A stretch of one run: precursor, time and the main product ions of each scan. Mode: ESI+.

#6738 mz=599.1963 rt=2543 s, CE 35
DOMINANT: [564.194 / 582.096 / 557.385]
INTERMEDIATE: [546.362 / 513.842 / 436.118 / 468.109 / 527.978 / 568.564 / 351.367 / 383.951 / 330.036 / 424.393 / 283.163 / 481.773 / 437.108 / 479.858]
MINOR: [496.452]

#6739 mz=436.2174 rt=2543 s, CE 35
DOMINANT: [418.447 / 417.312 / 419.232 / 409.306 / 408.213]
INTERMEDIATE: [257.103 / 331.189 / 330.081 / 274.012 / 391.756 / 327.149 / 382.097 / 231.152 / 381.233 / 335.151 / 387.727 / 293.176 / 179.982]

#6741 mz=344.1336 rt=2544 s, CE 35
DOMINANT: [327.335 / 326.678 / 223.061]
INTERMEDIATE: [299.272 / 137.159 / 309.309 / 301.309 / 259.134 / 272.995 / 285.988 / 271.094 / 317.285 / 229.136 / 275.164 / 255.246 / 302.899 / 289.278 / 247.001]

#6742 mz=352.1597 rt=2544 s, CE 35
DOMINANT: [334.135]
INTERMEDIATE: [248.909 / 309.236 / 276.261 / 308.047]
MINOR: [196.201 / 296.985 / 205.222 / 277.900 / 172.928 / 292.323 / 306.125 / 324.186 / 321.194 / 280.263 / 185.041 / 288.063 / 305.382]

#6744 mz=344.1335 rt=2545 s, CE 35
DOMINANT: [327.244 / 223.158]
INTERMEDIATE: [326.230 / 299.204 / 330.352 / 317.203 / 183.107 / 255.112 / 191.081 / 203.050 / 281.241]
MINOR: [205.135 / 123.001 / 213.094 / 300.277 / 185.134 / 265.760 / 285.243]

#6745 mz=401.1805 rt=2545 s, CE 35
DOMINANT: [355.130]
INTERMEDIATE: [383.272 / 356.112 / 308.973 / 147.011 / 310.058]
MINOR: [234.919 / 303.297 / 191.086 / 253.142 / 343.053 / 236.115 / 297.131 / 257.059 / 279.023 / 365.237 / 245.150 / 345.228]

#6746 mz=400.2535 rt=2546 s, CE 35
DOMINANT: [355.178]
INTERMEDIATE: [308.817 / 234.952 / 146.898]
MINOR: [190.942 / 382.379 / 132.969 / 278.969]

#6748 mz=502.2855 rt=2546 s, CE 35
DOMINANT: [323.132]
MINOR: [177.052]

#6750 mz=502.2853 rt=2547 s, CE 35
DOMINANT: [323.117]
MINOR: [177.062]

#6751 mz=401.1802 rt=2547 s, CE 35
DOMINANT: [355.058 / 383.197 / 356.180]
INTERMEDIATE: [308.942 / 303.246 / 252.942 / 147.012 / 235.289 / 365.162 / 310.175]
MINOR: [339.218 / 343.121 / 279.023 / 191.070 / 148.031 / 167.036 / 357.298 / 219.098]

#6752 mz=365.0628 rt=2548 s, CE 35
DOMINANT: [347.299 / 259.001]
INTERMEDIATE: [201.085 / 216.963 / 337.221 / 243.070 / 279.155 / 321.058 / 230.989 / 261.114]
MINOR: [135.013 / 232.980 / 350.211 / 107.037 / 132.929 / 189.217 / 241.010 / 333.386]

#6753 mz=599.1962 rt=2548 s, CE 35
DOMINANT: [583.152 / 565.049]
INTERMEDIATE: [557.184 / 529.084]
MINOR: [536.785 / 547.001 / 582.522 / 439.231 / 563.327 / 463.049 / 425.285 / 244.298 / 339.312 / 393.250 / 487.254 / 447.694 / 462.340 / 480.825]

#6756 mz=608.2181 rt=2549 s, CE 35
DOMINANT: [393.001 / 205.095 / 247.195]
INTERMEDIATE: [289.095 / 590.383 / 375.026 / 369.203 / 589.307 / 181.085 / 230.930 / 271.080 / 411.022 / 443.331]
MINOR: [370.290 / 441.282 / 221.154 / 222.842 / 444.246]

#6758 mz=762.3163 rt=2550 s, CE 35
DOMINANT: [744.242 / 564.137]
INTERMEDIATE: [581.970 / 700.229 / 599.669 / 600.522 / 682.396 / 580.942 / 509.977 / 585.958 / 447.135 / 672.643 / 511.757 / 725.837 / 595.934 / 566.470 / 519.550 / 647.918]

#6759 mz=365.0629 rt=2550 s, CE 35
DOMINANT: [347.205 / 259.189 / 216.967]
INTERMEDIATE: [261.117 / 201.015 / 319.140 / 337.178 / 243.142 / 231.073 / 320.964 / 270.992 / 202.992 / 303.057]
MINOR: [175.085 / 279.131 / 297.293 / 196.892 / 134.995]

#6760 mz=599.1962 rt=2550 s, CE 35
DOMINANT: [583.156]
INTERMEDIATE: [565.132 / 439.239 / 353.427 / 481.515 / 425.182 / 297.179 / 271.186 / 478.870 / 555.250 / 293.179 / 295.302]
MINOR: [335.408 / 469.349 / 435.396 / 385.193 / 241.823 / 522.846]

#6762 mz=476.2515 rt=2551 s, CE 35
DOMINANT: [423.049]
INTERMEDIATE: [440.858]
MINOR: [380.806 / 459.091 / 439.712]

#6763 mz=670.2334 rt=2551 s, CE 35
DOMINANT: [616.212 / 652.117]
INTERMEDIATE: [538.163 / 634.274 / 494.428 / 615.047 / 537.442 / 617.230 / 598.166 / 232.987 / 509.420 / 632.367 / 605.220 / 608.161 / 564.403 / 478.542 / 469.196 / 487.704]

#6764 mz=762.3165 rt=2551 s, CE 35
DOMINANT: [744.212 / 582.046 / 599.320]
INTERMEDIATE: [564.392 / 718.419 / 600.252 / 726.089 / 586.244 / 461.427 / 614.119 / 444.225 / 462.244 / 359.374 / 320.020 / 700.403 / 606.218 / 630.390 / 696.599]

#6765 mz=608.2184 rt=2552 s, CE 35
DOMINANT: [392.954 / 205.108 / 247.096 / 289.193 / 428.906]
INTERMEDIATE: [369.249 / 589.274 / 590.304 / 375.014 / 410.980 / 181.074 / 428.126 / 441.305 / 271.175 / 370.205 / 231.140]
MINOR: [377.335 / 307.158]

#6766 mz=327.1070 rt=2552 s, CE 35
DOMINANT: [309.191 / 270.199]
INTERMEDIATE: [295.172 / 281.229 / 164.858 / 251.067 / 297.041 / 299.209 / 283.264 / 215.146 / 267.004 / 312.117 / 298.346 / 223.177 / 265.126 / 154.075]
MINOR: [153.102 / 233.029]

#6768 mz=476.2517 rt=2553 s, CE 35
DOMINANT: [422.925]
INTERMEDIATE: [440.860]
MINOR: [380.937]

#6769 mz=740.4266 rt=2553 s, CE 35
DOMINANT: [561.162]
MINOR: [517.301 / 265.056 / 473.218 / 309.203 / 353.116]

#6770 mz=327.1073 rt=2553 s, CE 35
DOMINANT: [309.105]
INTERMEDIATE: [295.064 / 281.148 / 165.085 / 298.357 / 270.138 / 269.156 / 228.167 / 233.187 / 132.902 / 187.166 / 285.046 / 214.941]
MINOR: [299.199 / 163.146 / 312.128 / 137.000 / 229.153]

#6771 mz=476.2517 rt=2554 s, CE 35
DOMINANT: [424.044 / 423.227]
INTERMEDIATE: [441.752 / 440.696]
MINOR: [382.025 / 422.439 / 459.260]

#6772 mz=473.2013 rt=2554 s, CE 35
DOMINANT: [455.378 / 429.231]
INTERMEDIATE: [235.156 / 454.768 / 437.408 / 311.137 / 320.868 / 415.362 / 377.235 / 341.213 / 427.014 / 204.993 / 436.802 / 207.154 / 243.129 / 367.309 / 351.338]
MINOR: [352.943]

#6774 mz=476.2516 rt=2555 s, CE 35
DOMINANT: [424.092]
INTERMEDIATE: [423.394 / 441.726]
MINOR: [382.039 / 459.189]

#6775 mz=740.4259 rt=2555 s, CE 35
DOMINANT: [561.294]
MINOR: [560.624 / 517.237 / 309.176 / 473.242 / 265.069 / 353.055]

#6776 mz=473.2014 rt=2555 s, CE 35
DOMINANT: [455.175]
INTERMEDIATE: [428.980 / 235.120 / 205.079 / 415.212 / 437.336 / 311.133]
MINOR: [207.058 / 327.162 / 297.112 / 445.296 / 413.277 / 225.085 / 459.411 / 456.388 / 309.279 / 249.065 / 267.231]

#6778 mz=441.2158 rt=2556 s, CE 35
DOMINANT: [205.029 / 295.172]
INTERMEDIATE: [423.218 / 277.132 / 146.998]
MINOR: [219.042 / 397.272 / 289.134 / 321.330 / 223.111]

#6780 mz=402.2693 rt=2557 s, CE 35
DOMINANT: [385.108]

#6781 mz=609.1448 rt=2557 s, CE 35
DOMINANT: [271.083]
MINOR: [433.039]

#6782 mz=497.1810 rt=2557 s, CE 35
DOMINANT: [479.185]

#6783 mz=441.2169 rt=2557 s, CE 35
DOMINANT: [205.030]
INTERMEDIATE: [295.244 / 423.241 / 146.979 / 277.184]
MINOR: [219.060 / 223.133 / 321.223 / 397.247]

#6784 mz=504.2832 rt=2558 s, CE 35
DOMINANT: [422.999]
INTERMEDIATE: [381.032]
MINOR: [487.252 / 395.073 / 293.083 / 205.015 / 334.870 / 248.956 / 440.828 / 486.161 / 147.024 / 469.264 / 203.091 / 235.075 / 191.008]

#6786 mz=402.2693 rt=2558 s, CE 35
DOMINANT: [385.167]

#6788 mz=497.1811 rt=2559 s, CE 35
DOMINANT: [479.201]

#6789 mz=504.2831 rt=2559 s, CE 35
DOMINANT: [422.936]
MINOR: [381.043 / 395.026 / 293.010 / 486.380 / 487.285 / 205.088 / 248.939 / 335.128 / 440.997 / 146.993 / 235.093 / 191.023 / 203.037]

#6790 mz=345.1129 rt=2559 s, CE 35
DOMINANT: [222.991]
INTERMEDIATE: [255.042]
MINOR: [326.778 / 122.889]

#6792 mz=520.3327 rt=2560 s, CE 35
DOMINANT: [503.172]
INTERMEDIATE: [429.202]

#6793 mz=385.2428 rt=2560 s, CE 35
DOMINANT: [367.218 / 146.990 / 223.120]
INTERMEDIATE: [132.961 / 312.991 / 341.216 / 297.343 / 343.148 / 177.142 / 213.049 / 190.913 / 255.266 / 321.334 / 234.799 / 263.020 / 245.056 / 221.224 / 370.365]

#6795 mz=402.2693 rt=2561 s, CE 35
DOMINANT: [386.277]
INTERMEDIATE: [385.243]

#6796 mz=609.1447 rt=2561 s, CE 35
DOMINANT: [272.045 / 271.090]
MINOR: [434.094 / 433.076]

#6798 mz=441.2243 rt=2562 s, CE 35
DOMINANT: [205.024 / 295.138]
INTERMEDIATE: [423.309 / 277.207 / 146.978]
MINOR: [219.096 / 321.257 / 223.090]

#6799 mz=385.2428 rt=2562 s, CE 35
DOMINANT: [147.040 / 223.048 / 133.043 / 177.055 / 297.117]
INTERMEDIATE: [341.184 / 221.048 / 205.063 / 264.977 / 190.932 / 366.964 / 309.198 / 253.144 / 278.777]
MINOR: [209.113 / 322.662 / 179.010 / 234.861]

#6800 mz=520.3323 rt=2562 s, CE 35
DOMINANT: [503.120]
INTERMEDIATE: [429.226]

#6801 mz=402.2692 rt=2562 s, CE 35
DOMINANT: [386.177]
INTERMEDIATE: [385.263]

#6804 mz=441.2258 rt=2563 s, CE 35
DOMINANT: [205.044]
INTERMEDIATE: [295.187 / 423.292 / 277.212 / 146.991]
MINOR: [219.109 / 321.217]

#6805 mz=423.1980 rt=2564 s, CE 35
DOMINANT: [395.139]
INTERMEDIATE: [381.252 / 147.119 / 405.191 / 234.792 / 333.266 / 387.404 / 205.145 / 349.041 / 335.002 / 267.007 / 271.186 / 190.884 / 285.802 / 145.094 / 295.343 / 241.134 / 125.093]

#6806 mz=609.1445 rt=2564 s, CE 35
DOMINANT: [272.101 / 271.095]
MINOR: [434.050 / 433.094]

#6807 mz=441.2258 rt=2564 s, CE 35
DOMINANT: [205.060]
INTERMEDIATE: [206.080 / 295.212 / 424.243 / 296.209 / 423.276 / 147.002 / 277.230]
MINOR: [219.099 / 278.312 / 147.997 / 220.138 / 321.208]

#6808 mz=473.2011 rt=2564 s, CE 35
DOMINANT: [456.939 / 456.035]
INTERMEDIATE: [464.840 / 310.202 / 410.879 / 430.172 / 298.064 / 367.206]
MINOR: [401.671 / 177.104 / 428.379 / 205.910 / 275.344 / 295.164 / 205.017 / 328.159 / 299.171 / 283.225]

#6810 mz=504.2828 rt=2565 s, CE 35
DOMINANT: [453.066]
MINOR: [425.153 / 410.908 / 235.103 / 190.935 / 424.440 / 147.069]

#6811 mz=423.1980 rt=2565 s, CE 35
DOMINANT: [405.176 / 146.927 / 292.807 / 404.242 / 205.078]
INTERMEDIATE: [191.223 / 291.284 / 379.151 / 235.272 / 261.185 / 391.937 / 395.278 / 386.058 / 369.031 / 317.148 / 367.853 / 375.197]
MINOR: [365.390]

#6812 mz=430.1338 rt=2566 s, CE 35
DOMINANT: [385.235]
MINOR: [146.975 / 297.214 / 340.989 / 132.969 / 249.050 / 412.210 / 394.438 / 220.865 / 176.980 / 234.982 / 227.863 / 411.295]

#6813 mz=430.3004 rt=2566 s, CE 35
DOMINANT: [385.242]
MINOR: [147.068 / 177.089 / 248.926 / 341.197 / 412.283 / 265.117 / 297.187 / 393.697 / 221.094 / 366.741 / 133.021]

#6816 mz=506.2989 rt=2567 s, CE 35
DOMINANT: [453.063]
MINOR: [411.062 / 425.083 / 234.995 / 191.027 / 278.920]

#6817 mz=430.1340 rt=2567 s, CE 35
DOMINANT: [385.136]
MINOR: [147.051 / 133.062 / 411.350 / 221.038 / 341.309 / 249.001 / 297.137 / 309.276 / 177.032 / 264.978]

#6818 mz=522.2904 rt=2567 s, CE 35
DOMINANT: [505.330]
INTERMEDIATE: [504.586 / 431.365]
MINOR: [429.208]

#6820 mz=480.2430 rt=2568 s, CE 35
DOMINANT: [463.318]
INTERMEDIATE: [462.131]
MINOR: [426.891 / 471.238 / 421.009 / 151.161 / 170.880 / 318.344 / 317.166]

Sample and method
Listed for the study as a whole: Petroselinum crispum, blank sample
Acquired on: LTQ-FT (Thermo Fisher Scientific)
Run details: tissue: shoot; treatment: greenhouse grown, 15N labeled; cultivar: Paramount
Dataset: LC-MS analysis of parsley
Accession: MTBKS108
